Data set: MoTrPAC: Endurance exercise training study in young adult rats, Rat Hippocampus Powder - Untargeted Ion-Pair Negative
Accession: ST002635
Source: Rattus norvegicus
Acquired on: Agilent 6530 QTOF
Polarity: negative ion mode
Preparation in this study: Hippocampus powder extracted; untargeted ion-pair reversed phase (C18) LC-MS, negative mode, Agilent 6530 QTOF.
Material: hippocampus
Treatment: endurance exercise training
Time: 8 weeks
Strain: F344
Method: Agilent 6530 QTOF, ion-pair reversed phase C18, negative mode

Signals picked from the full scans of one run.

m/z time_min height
559.068 1.83 1.2e3
646.000 1.83 1.2e3
306.032 1.83 1.2e3
230.047 1.84 2.8e3
388.037 1.84 1.8e3
61.989 1.84 1.4e3
552.040 1.84 1.2e3
141.018 1.86 3.4e3
480.986 1.86 1.9e3
620.995 1.86 1.0e3
556.972 1.88 3.0e3
483.989 1.89 1.3e3
474.969 1.91 1.6e3
516.954 1.91 1.5e3
598.959 1.91 1.4e3
463.013 1.94 2.3e3
381.010 1.94 1.6e3
558.967 1.94 1.4e3
578.975 1.94 1.2e3
714.957 1.96 1.3e3
538.998 1.98 1.5e3
416.975 1.98 1.2e3
299.007 1.99 1.5e3
315.003 1.99 1.5e3
588.954 1.99 1.4e3
596.976 1.99 1.2e3
375.051 2.01 2.1e3
321.019 2.01 2.0e3
572.964 2.01 1.9e3
496.980 2.01 1.9e3
220.009 2.01 1.9e3
473.022 2.01 1.8e3
408.991 2.01 1.5e3
638.974 2.01 1.4e3
648.985 2.01 1.1e3
549.026 2.01 1.1e3
234.957 2.03 4.4e3
397.007 2.03 4.3e3
414.979 2.03 2.5e3
490.992 2.03 2.3e3
609.057 2.03 1.8e3
574.984 2.03 1.6e3
430.973 2.03 1.6e3
332.976 2.03 1.5e3
590.955 2.03 1.5e3
391.023 2.03 1.4e3
566.992 2.03 1.4e3
545.016 2.03 1.4e3
479.036 2.03 1.3e3
621.009 2.03 1.3e3
408.959 2.03 1.3e3
334.972 2.03 1.3e3
484.982 2.03 1.0e3
479.008 2.04 2.8e3
533.041 2.04 2.2e3
555.012 2.04 1.5e3
539.003 2.04 1.4e3
412.999 2.04 1.4e3
654.965 2.04 1.4e3
580.983 2.04 1.2e3
403.021 2.04 1.2e3
739.005 2.04 1.1e3
762.964 2.04 1.1e3
672.944 2.04 1.1e3
778.972 2.04 1.1e3
451.041 2.06 2.9e3
375.022 2.06 2.0e3
561.010 2.06 1.6e3
250.973 2.06 1.6e3
369.038 2.06 1.5e3
562.984 2.06 1.3e3
796.963 2.09 1.1e3
309.046 2.14 1.2e3
546.036 2.14 1.1e3
338.085 2.14 1.0e3
415.147 2.16 2.5e3
250.951 2.18 2.3e3
459.122 2.18 1.7e3
236.004 2.18 1.7e3
383.127 2.18 1.4e3
354.082 2.18 1.2e3
405.105 2.18 1.2e3
333.143 2.19 3.0e3
530.184 2.19 2.8e3
491.133 2.19 2.7e3
409.129 2.19 2.3e3
486.221 2.19 2.3e3
480.203 2.19 1.8e3
562.205 2.19 1.7e3
568.224 2.19 1.7e3
458.102 2.19 1.3e3
436.242 2.19 1.1e3
325.042 2.21 2.7e3
580.169 2.21 1.8e3
215.065 2.21 1.6e3
451.162 2.21 1.3e3
688.195 2.21 1.1e3
531.086 2.21 1.1e3
467.048 2.21 1.0e3
304.103 2.23 2.0e3
548.152 2.23 1.3e3
509.103 2.23 1.1e3
626.140 2.23 1.0e3
470.056 2.24 2.0e3
529.175 2.24 1.7e3
687.161 2.24 1.4e3
420.056 2.24 1.3e3
462.091 2.24 1.2e3
573.135 2.24 1.2e3
446.066 2.24 1.1e3
540.110 2.24 1.0e3
628.040 2.26 2.0e3
546.042 2.28 2.2e3
374.992 2.28 1.6e3
692.076 2.28 1.1e3
234.977 2.28 1.1e3
648.014 2.28 1.0e3
370.080 2.29 2.5e3
634.065 2.29 1.1e3
610.072 2.29 1.0e3
424.137 2.31 3.2e3
534.079 2.31 2.3e3
395.096 2.31 1.4e3
630.034 2.31 1.2e3
781.115 2.31 1.0e3
523.157 2.33 3.8e3
288.077 2.33 1.9e3
599.142 2.33 1.4e3
763.141 2.33 1.1e3
535.102 2.33 1.0e3
441.153 2.34 3.9e3
605.159 2.34 2.1e3
694.204 2.34 1.8e3
699.114 2.34 1.5e3
705.136 2.34 1.3e3
681.144 2.34 1.1e3
130.945 2.36 3.8e3
365.169 2.36 3.7e3
447.172 2.36 3.2e3
530.198 2.36 2.4e3
600.250 2.36 2.4e3
796.248 2.36 1.8e3
683.275 2.36 1.7e3
576.157 2.36 1.7e3
377.122 2.36 1.5e3
517.138 2.36 1.5e3
617.113 2.36 1.5e3
588.111 2.36 1.5e3
376.099 2.36 1.4e3
641.091 2.36 1.4e3
968.340 2.36 1.3e3
722.262 2.36 1.3e3
543.128 2.36 1.3e3
588.209 2.36 1.3e3
436.097 2.36 1.2e3
689.295 2.36 1.1e3
731.193 2.36 1.1e3
790.229 2.36 1.0e3
130.088 2.38 4.4e3
702.293 2.38 4.3e3
359.150 2.38 4.2e3
518.246 2.38 4.1e3
402.159 2.38 4.1e3
512.227 2.38 4.0e3
714.246 2.38 3.8e3
487.090 2.38 3.5e3
589.319 2.38 3.3e3
583.300 2.38 3.3e3
631.220 2.38 3.2e3
564.182 2.38 3.1e3
555.234 2.38 3.0e3
543.199 2.38 3.0e3
432.074 2.38 2.4e3
720.266 2.38 2.3e3
442.262 2.38 2.3e3
110.025 2.38 2.2e3
708.312 2.38 2.1e3
665.303 2.38 2.1e3
867.323 2.38 2.0e3
601.269 2.38 1.8e3
778.278 2.38 1.7e3
623.132 2.38 1.6e3
417.070 2.38 1.6e3
676.232 2.38 1.6e3
815.263 2.38 1.5e3
829.215 2.38 1.5e3
742.397 2.38 1.5e3
707.204 2.38 1.5e3
111.021 2.38 1.5e3
484.161 2.38 1.4e3
388.053 2.38 1.4e3
798.248 2.38 1.4e3
245.067 2.38 1.3e3
536.216 2.38 1.3e3
802.268 2.38 1.3e3
423.083 2.38 1.2e3
736.376 2.38 1.2e3
454.215 2.38 1.1e3
776.202 2.38 1.1e3
753.323 2.38 1.0e3
558.164 2.39 4.4e3
643.174 2.39 3.3e3
567.190 2.39 3.2e3
289.184 2.39 3.1e3
594.230 2.39 2.9e3
459.125 2.39 2.5e3
671.323 2.39 2.0e3
849.351 2.39 1.8e3
529.181 2.39 1.6e3
306.053 2.39 1.6e3
524.264 2.39 1.6e3
595.339 2.39 1.5e3
718.251 2.39 1.5e3
453.192 2.39 1.5e3
626.205 2.39 1.4e3
747.305 2.39 1.4e3
703.084 2.39 1.3e3
614.198 2.39 1.2e3
640.166 2.39 1.2e3
682.253 2.39 1.2e3
583.155 2.39 1.1e3
707.122 2.39 1.1e3
670.212 2.39 1.0e3
412.113 2.41 2.6e3
560.148 2.41 2.4e3
448.194 2.41 2.3e3
701.089 2.41 2.3e3
647.182 2.41 2.1e3
827.223 2.41 1.9e3
674.140 2.41 1.7e3
784.294 2.41 1.5e3
200.057 2.41 1.5e3
665.157 2.41 1.5e3
809.248 2.41 1.4e3
566.177 2.41 1.4e3
569.186 2.41 1.4e3
570.139 2.41 1.4e3
676.137 2.41 1.3e3
473.128 2.41 1.3e3
659.140 2.41 1.3e3
371.188 2.41 1.2e3
641.170 2.41 1.2e3
833.236 2.41 1.2e3
713.223 2.41 1.2e3
800.251 2.41 1.1e3
430.077 2.43 4.2e3
543.051 2.43 4.0e3
662.188 2.43 2.6e3
490.098 2.43 2.6e3
132.924 2.43 2.3e3
379.174 2.43 1.5e3
571.195 2.43 1.5e3
683.121 2.43 1.4e3
569.093 2.43 1.4e3
689.141 2.43 1.3e3
594.082 2.43 1.2e3
801.161 2.43 1.1e3
555.132 2.43 1.1e3
360.999 2.44 4.9e3
509.114 2.44 4.9e3
540.044 2.44 3.2e3
536.058 2.44 2.0e3
656.173 2.44 1.8e3
416.016 2.44 1.8e3
696.124 2.44 1.7e3
545.046 2.44 1.7e3
115.921 2.44 1.4e3
342.987 2.44 1.3e3
729.182 2.44 1.2e3
630.115 2.44 1.2e3
878.244 2.44 1.2e3
783.100 2.44 1.1e3
472.125 2.46 4.9e3
117.929 2.46 3.2e3
512.080 2.46 2.8e3
407.067 2.46 2.0e3
500.126 2.46 2.0e3
100.934 2.46 1.5e3
725.176 2.46 1.4e3
738.172 2.46 1.2e3
744.193 2.46 1.2e3
514.075 2.46 1.2e3
540.102 2.46 1.1e3
554.128 2.48 4.5e3
401.051 2.48 3.4e3
585.100 2.48 1.9e3
591.116 2.48 1.8e3
479.144 2.48 1.5e3
610.061 2.48 1.5e3
382.980 2.48 1.4e3
692.061 2.48 1.3e3
591.070 2.48 1.3e3
710.045 2.48 1.3e3
607.082 2.48 1.2e3
570.096 2.48 1.2e3
592.078 2.48 1.1e3
325.065 2.49 4.0e3
134.048 2.49 3.5e3
452.082 2.49 3.2e3
505.036 2.49 2.9e3
99.926 2.49 2.3e3
572.101 2.49 2.3e3
588.064 2.49 2.1e3
378.118 2.49 1.5e3
565.033 2.49 1.5e3
443.001 2.49 1.4e3
552.056 2.49 1.4e3
451.982 2.49 1.2e3
728.020 2.49 1.1e3
464.982 2.49 1.0e3
441.007 2.51 4.0e3
423.034 2.51 3.1e3
576.109 2.51 2.7e3
534.083 2.51 2.5e3
429.049 2.51 2.2e3
483.054 2.51 2.0e3
516.992 2.51 1.7e3
347.047 2.51 1.3e3
792.043 2.51 1.0e3
523.008 2.53 1.8e3
634.061 2.54 1.2e3
540.972 2.56 1.3e3
158.939 2.58 4.1e3
374.993 2.58 1.8e3
545.014 2.58 1.6e3
234.976 2.58 1.6e3
628.043 2.58 1.4e3
714.959 2.58 1.3e3
638.971 2.59 2.2e3
463.010 2.59 2.2e3
456.995 2.59 1.6e3
632.953 2.59 1.1e3
622.974 2.59 1.1e3
478.985 2.59 1.0e3
552.886 2.59 1.0e3
620.996 2.61 2.0e3
381.009 2.61 1.8e3
516.955 2.61 1.6e3
656.951 2.61 1.6e3
592.935 2.61 1.4e3
720.977 2.61 1.1e3
476.965 2.61 1.0e3
474.968 2.63 2.1e3
558.966 2.63 1.4e3
574.956 2.63 1.2e3
703.002 2.63 1.0e3
644.982 2.63 1.0e3
556.971 2.64 2.8e3
580.985 2.64 1.7e3
510.935 2.64 1.2e3
716.947 2.64 1.2e3
159.940 2.64 1.1e3
587.001 2.64 1.1e3
480.985 2.66 2.4e3
538.996 2.66 2.2e3
299.006 2.66 1.7e3
614.927 2.66 1.3e3
498.983 2.68 1.5e3
720.965 2.68 1.5e3
598.957 2.68 1.3e3
398.981 2.68 1.3e3
532.919 2.68 1.2e3
610.908 2.68 1.1e3
217.003 2.69 3.0e3
680.958 2.69 1.2e3
732.928 2.69 1.1e3
576.940 2.71 1.1e3
574.946 2.73 1.5e3
634.887 2.74 1.3e3
505.001 2.74 1.2e3
514.956 2.74 1.0e3
216.854 2.76 3.6e3
482.982 2.76 1.1e3
616.918 2.76 1.0e3
392.965 2.76 1.0e3
550.886 2.76 1.0e3
982.008 2.78 2.4e3
129.061 2.96 1.2e3
299.006 3.14 1.3e3
498.984 3.16 1.6e3
598.959 3.16 1.3e3
558.965 3.16 1.2e3
574.949 3.19 1.4e3
511.952 3.21 1.3e3
616.920 3.24 1.1e3
381.009 3.27 1.2e3
429.950 3.27 1.1e3
422.999 3.29 1.7e3
576.936 3.31 1.3e3
365.920 3.31 1.2e3
510.933 3.31 1.2e3
580.986 3.32 1.1e3
714.960 3.32 1.0e3
692.918 3.34 1.1e3
534.920 3.42 1.1e3
656.953 3.42 1.1e3
505.000 3.44 1.3e3
118.925 3.44 1.2e3
398.980 3.44 1.1e3
416.979 3.44 1.0e3
